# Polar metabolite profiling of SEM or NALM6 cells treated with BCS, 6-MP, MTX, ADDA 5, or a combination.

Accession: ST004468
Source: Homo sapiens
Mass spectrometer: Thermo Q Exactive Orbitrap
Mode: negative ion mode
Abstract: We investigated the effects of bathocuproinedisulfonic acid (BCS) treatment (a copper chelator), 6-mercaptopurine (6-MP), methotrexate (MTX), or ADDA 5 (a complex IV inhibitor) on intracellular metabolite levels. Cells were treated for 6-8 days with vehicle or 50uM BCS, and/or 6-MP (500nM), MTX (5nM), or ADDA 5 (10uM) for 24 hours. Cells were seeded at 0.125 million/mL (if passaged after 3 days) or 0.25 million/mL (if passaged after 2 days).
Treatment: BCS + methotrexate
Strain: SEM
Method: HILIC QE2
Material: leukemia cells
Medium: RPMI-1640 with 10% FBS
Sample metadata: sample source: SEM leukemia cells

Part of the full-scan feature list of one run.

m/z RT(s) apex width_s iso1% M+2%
550.061 560 3.5e5 4 - -
291.036 560 3.4e5 4 - -
393.014 560 3.3e5 19 - -
112.990 561 1.8e6 23 - -
353.062 561 1.3e6 18 - -
365.036 561 4.4e5 4 - -
349.059 561 4.0e5 4 - -
682.132 561 3.6e5 13 - -
85.029 563 3.0e6 37 - -
360.047 563 2.6e6 23 - -
131.036 563 1.5e6 18 - -
72.993 563 1.1e6 18 - -
131.048 563 1.1e6 15 - -
73.029 563 9.5e5 18 - -
175.315 563 6.3e5 19 - -
114.972 563 6.2e5 9 - -
456.025 563 4.3e5 4 - -
450.089 563 3.7e5 4 - -
333.068 563 3.6e5 24 - -
408.078 563 3.2e5 4 - -
257.981 564 2.3e6 3 - -
86.001 564 2.3e6 12 - -
389.014 564 4.5e5 22 - -
245.039 564 3.9e5 4 - -
259.984 564 3.7e5 4 - -
397.111 564 3.7e5 18 - -
397.964 564 3.4e5 4 - -
363.038 564 3.2e5 4 - -
182.010 566 2.2e6 41 - -
234.992 566 1.1e6 5 - -
253.003 566 8.7e5 20 - -
373.028 566 6.0e5 10 7 -
472.056 566 4.6e5 24 10 -
374.054 566 4.0e5 16 - -
249.026 566 3.3e5 4 - -
272.089 567 1.3e6 57 - -
213.982 567 9.5e5 20 - -
262.076 567 7.3e5 10 - -
432.061 567 5.8e5 11 - -
549.059 567 4.8e5 19 - -
437.020 567 4.8e5 4 7 -
240.063 567 4.5e5 4 - -
535.027 567 4.1e5 29 - -
338.093 567 3.9e5 4 - -
534.959 567 2.5e5 10 - -
322.078 567 2.5e5 37 - -
351.042 569 7.9e5 7 - -
277.045 569 4.1e5 4 - -
242.068 569 3.8e5 13 - -
490.086 569 3.0e5 4 - -
361.101 569 2.6e5 4 - -
337.089 570 1.5e6 13 - -
345.058 570 1.1e6 15 24 -
188.057 570 8.4e5 7 - -
123.058 570 6.0e5 9 - -
157.125 570 5.2e5 48 - -
535.076 570 3.3e5 16 - -
426.937 570 3.1e5 4 - -
504.083 570 3.0e5 4 - -
410.103 570 3.0e5 31 - -
505.065 570 2.6e5 12 - -
447.061 570 2.4e5 6 - -
394.015 570 2.3e5 4 - -
381.069 570 2.3e5 4 - -
503.080 571 2.6e5 13 - -
138.021 571 2.4e6 19 - -
255.063 571 2.1e6 10 17 -
247.046 571 1.6e6 22 16 -
290.991 571 8.0e5 25 - -
169.016 571 7.4e5 9 - -
391.089 571 4.5e5 24 - -
229.047 571 3.6e5 4 - -
383.977 571 2.7e5 18 - -
373.059 571 2.6e5 4 - -
387.068 571 2.5e5 4 - -
551.071 571 2.2e5 6 - -
377.074 571 2.1e5 4 - -
273.062 571 2.1e5 4 - -
476.052 571 2.0e5 4 - -
291.073 573 5.7e5 11 6 -
111.010 573 2.5e6 42 - -
393.049 573 1.9e6 16 - -
135.058 573 1.8e6 12 - -
321.047 573 1.3e6 31 - -
292.068 573 1.0e6 15 - -
80.965 573 7.8e5 69 - -
153.068 573 7.1e5 10 - -
461.075 573 5.9e5 11 - -
153.021 573 4.3e5 19 - -
183.078 573 4.3e5 9 - -
293.051 573 4.1e5 25 - -
121.042 573 3.5e5 6 - -
171.031 573 3.4e5 26 - -
109.042 573 3.2e5 7 - -
379.089 573 3.1e5 12 - -
489.070 573 3.1e5 18 - -
224.045 573 3.0e5 4 - -
345.048 573 2.9e5 4 - -
278.053 573 2.7e5 6 - -
222.044 573 2.6e5 4 - -
